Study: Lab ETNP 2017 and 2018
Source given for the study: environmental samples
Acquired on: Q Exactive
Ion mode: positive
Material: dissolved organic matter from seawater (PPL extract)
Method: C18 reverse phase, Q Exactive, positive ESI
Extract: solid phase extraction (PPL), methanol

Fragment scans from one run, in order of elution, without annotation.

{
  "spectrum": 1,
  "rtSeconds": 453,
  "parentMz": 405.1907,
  "x": [107.086, 131.085, 133.101, 135.081, 157.101, 171.117, 173.097, 195.118, 197.096, 201.091, 211.112, 215.107, 225.128, 239.144, 241.122, 243.138, 253.123, 253.159, 267.138, 281.153, 285.113, 295.134, 299.129, 309.148, 313.144, 323.164, 327.123, 327.159, 341.175, 345.170, 355.155, 359.186, 369.169, 373.168, 387.180, 387.221],
  "height": [62, 56, 50, 58, 58, 50, 53, 60, 54, 74, 97, 59, 76, 63, 57, 52, 57, 52, 79, 81, 56, 72, 54, 73, 65, 53, 53, 100, 62, 64, 58, 51, 68, 56, 94, 55]
}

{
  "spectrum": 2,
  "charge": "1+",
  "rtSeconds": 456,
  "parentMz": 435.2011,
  "x": [93.070, 109.065, 119.086, 133.101, 135.081, 161.096, 171.117, 175.076, 183.117, 195.117, 209.132, 213.127, 223.113, 241.122, 255.138, 269.117, 269.154, 279.138, 283.133, 293.155, 297.149, 307.132, 311.164, 315.159, 325.143, 329.139, 339.159, 343.154, 343.191, 357.169, 371.185, 385.163, 399.221, 403.174, 417.191, 435.207],
  "height": [22, 28, 26, 21, 25, 23, 26, 20, 21, 21, 21, 22, 22, 27, 27, 29, 23, 24, 28, 25, 38, 21, 44, 27, 36, 22, 30, 22, 21, 49, 21, 29, 21, 30, 33, 100]
}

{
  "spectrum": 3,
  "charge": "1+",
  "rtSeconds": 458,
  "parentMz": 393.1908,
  "x": [107.086, 109.065, 157.101, 171.117, 173.096, 183.117, 185.133, 187.112, 195.117, 199.112, 213.128, 215.107, 227.106, 227.143, 241.122, 251.144, 255.139, 269.155, 273.150, 283.133, 287.129, 287.165, 297.150, 301.144, 315.123, 315.159, 325.144, 329.175, 333.133, 333.170, 343.154, 347.186, 357.170, 361.166, 375.183, 393.194],
  "height": [35, 34, 46, 43, 44, 55, 50, 35, 35, 37, 38, 39, 48, 42, 60, 39, 82, 60, 44, 67, 42, 54, 66, 73, 46, 87, 37, 60, 50, 39, 67, 44, 41, 61, 68, 100]
}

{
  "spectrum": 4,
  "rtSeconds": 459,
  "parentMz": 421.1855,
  "x": [105.070, 107.086, 119.086, 145.101, 159.118, 183.117, 187.112, 195.118, 209.133, 211.112, 213.092, 213.128, 215.107, 223.112, 227.107, 237.128, 241.123, 255.139, 265.122, 269.118, 269.153, 283.133, 297.150, 311.127, 311.163, 315.158, 325.144, 325.181, 329.138, 343.154, 343.192, 357.170, 371.148, 389.160, 403.171, 421.189],
  "height": [19, 15, 22, 19, 16, 17, 16, 17, 16, 21, 16, 18, 18, 16, 15, 18, 17, 26, 17, 21, 16, 29, 20, 20, 19, 18, 19, 17, 15, 21, 18, 17, 18, 21, 27, 100]
}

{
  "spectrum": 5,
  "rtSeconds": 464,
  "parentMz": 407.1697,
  "x": [157.102, 169.101, 173.096, 203.106, 223.112, 227.107, 227.144, 237.127, 241.123, 251.106, 251.144, 255.102, 255.137, 269.117, 269.154, 283.133, 283.170, 287.164, 297.148, 301.143, 301.180, 311.127, 311.164, 315.123, 315.159, 329.138, 329.175, 343.191, 347.149, 357.170, 371.187, 375.143, 375.181, 389.158, 389.201, 407.166],
  "height": [17, 15, 16, 17, 17, 21, 15, 15, 26, 15, 15, 18, 20, 18, 22, 23, 18, 18, 19, 16, 15, 18, 21, 23, 18, 21, 30, 18, 17, 20, 17, 20, 15, 16, 28, 100]
}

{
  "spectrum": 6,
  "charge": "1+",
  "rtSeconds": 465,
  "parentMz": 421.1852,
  "x": [105.070, 123.081, 135.080, 143.086, 145.101, 171.117, 183.117, 199.111, 201.091, 203.107, 213.127, 223.112, 229.122, 241.122, 245.118, 255.139, 265.122, 269.118, 269.153, 283.133, 287.128, 297.149, 301.144, 311.128, 315.159, 325.145, 329.139, 339.123, 343.155, 343.192, 357.208, 361.166, 371.149, 389.161, 403.176, 421.190],
  "height": [12, 16, 17, 12, 12, 12, 12, 14, 14, 16, 15, 12, 15, 21, 13, 20, 15, 17, 11, 25, 14, 21, 14, 16, 14, 17, 16, 11, 29, 14, 12, 15, 16, 15, 19, 100]
}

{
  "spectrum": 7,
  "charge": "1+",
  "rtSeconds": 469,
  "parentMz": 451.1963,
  "x": [95.049, 95.086, 107.086, 109.065, 119.086, 133.101, 159.080, 161.096, 163.076, 195.117, 211.112, 213.127, 229.123, 239.107, 241.122, 243.137, 253.121, 269.153, 271.135, 285.111, 295.132, 295.170, 299.128, 313.144, 313.181, 327.125, 327.160, 331.155, 341.139, 355.153, 355.191, 359.150, 373.164, 391.174, 419.169, 433.186],
  "height": [44, 49, 67, 54, 54, 58, 51, 55, 44, 49, 43, 46, 66, 47, 51, 48, 62, 49, 51, 53, 100, 45, 53, 99, 55, 43, 82, 55, 46, 51, 50, 66, 73, 61, 76, 46]
}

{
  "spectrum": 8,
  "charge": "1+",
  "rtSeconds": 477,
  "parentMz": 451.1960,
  "x": [83.049, 95.049, 109.065, 119.085, 123.081, 133.101, 157.101, 161.096, 173.096, 187.112, 195.117, 197.132, 199.112, 201.092, 213.128, 227.107, 229.122, 253.123, 267.137, 281.155, 285.148, 295.132, 295.169, 299.163, 313.143, 313.179, 327.159, 331.154, 341.138, 355.153, 355.191, 359.150, 373.164, 373.205, 419.173, 451.202],
  "height": [14, 13, 14, 14, 13, 13, 14, 12, 14, 13, 12, 13, 13, 12, 14, 16, 13, 13, 13, 12, 13, 16, 13, 13, 14, 12, 17, 13, 15, 13, 14, 13, 19, 14, 14, 100]
}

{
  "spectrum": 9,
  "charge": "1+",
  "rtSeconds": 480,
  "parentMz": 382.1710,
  "x": [119.086, 137.096, 145.050, 149.096, 171.117, 173.096, 199.113, 201.128, 211.112, 225.128, 227.106, 241.158, 245.154, 259.134, 259.170, 269.154, 273.112, 287.127, 287.164, 291.124, 301.180, 305.139, 305.176, 315.124, 315.160, 319.153, 319.190, 329.175, 333.134, 333.171, 337.165, 347.148, 347.186, 350.162, 365.155, 365.199],
  "height": [2, 2, 100, 2, 3, 3, 2, 2, 2, 2, 2, 3, 2, 3, 2, 3, 3, 4, 5, 2, 5, 6, 4, 3, 3, 3, 4, 3, 3, 3, 2, 4, 10, 3, 6, 7]
}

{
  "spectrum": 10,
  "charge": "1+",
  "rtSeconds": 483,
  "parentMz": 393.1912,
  "x": [93.070, 133.101, 159.117, 169.102, 171.117, 173.096, 185.096, 199.112, 213.091, 213.128, 217.123, 227.107, 227.143, 229.122, 241.123, 255.138, 259.134, 269.117, 269.151, 273.113, 273.149, 283.133, 287.128, 287.164, 297.149, 301.144, 315.122, 315.159, 319.153, 325.144, 329.173, 343.154, 347.186, 357.170, 361.163, 375.179],
  "height": [35, 42, 43, 38, 51, 37, 50, 42, 36, 36, 36, 39, 42, 35, 47, 82, 41, 43, 63, 37, 49, 52, 38, 41, 64, 64, 37, 97, 40, 41, 52, 76, 42, 37, 72, 100]
}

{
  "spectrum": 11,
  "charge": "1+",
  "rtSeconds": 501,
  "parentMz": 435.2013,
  "x": [95.086, 107.086, 109.065, 119.086, 121.101, 133.101, 157.101, 159.080, 159.117, 169.102, 171.117, 183.117, 187.111, 195.117, 197.132, 199.112, 209.132, 211.112, 229.123, 241.123, 255.138, 257.117, 269.117, 269.153, 283.133, 297.149, 315.160, 339.159, 343.154, 357.170, 375.181, 385.165, 389.195, 403.177, 417.185, 417.233],
  "height": [51, 63, 47, 51, 65, 58, 56, 61, 49, 55, 54, 61, 51, 57, 54, 62, 54, 65, 50, 56, 67, 50, 73, 50, 52, 70, 55, 72, 72, 100, 47, 77, 48, 64, 66, 62]
}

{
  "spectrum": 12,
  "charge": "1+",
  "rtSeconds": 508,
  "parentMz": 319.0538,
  "x": [95.086, 123.081, 143.086, 145.101, 157.101, 159.117, 171.117, 185.096, 185.133, 199.112, 213.127, 213.984, 217.122, 227.106, 227.144, 231.139, 231.995, 237.000, 241.122, 245.118, 245.154, 250.006, 255.011, 255.139, 255.174, 259.134, 259.170, 269.117, 273.022, 273.149, 273.185, 278.029, 287.129, 287.164, 301.144, 301.181],
  "height": [2, 2, 3, 3, 4, 3, 4, 3, 3, 4, 2, 7, 3, 3, 3, 3, 100, 2, 4, 2, 3, 93, 38, 3, 2, 4, 3, 3, 19, 4, 4, 6, 3, 3, 4, 6]
}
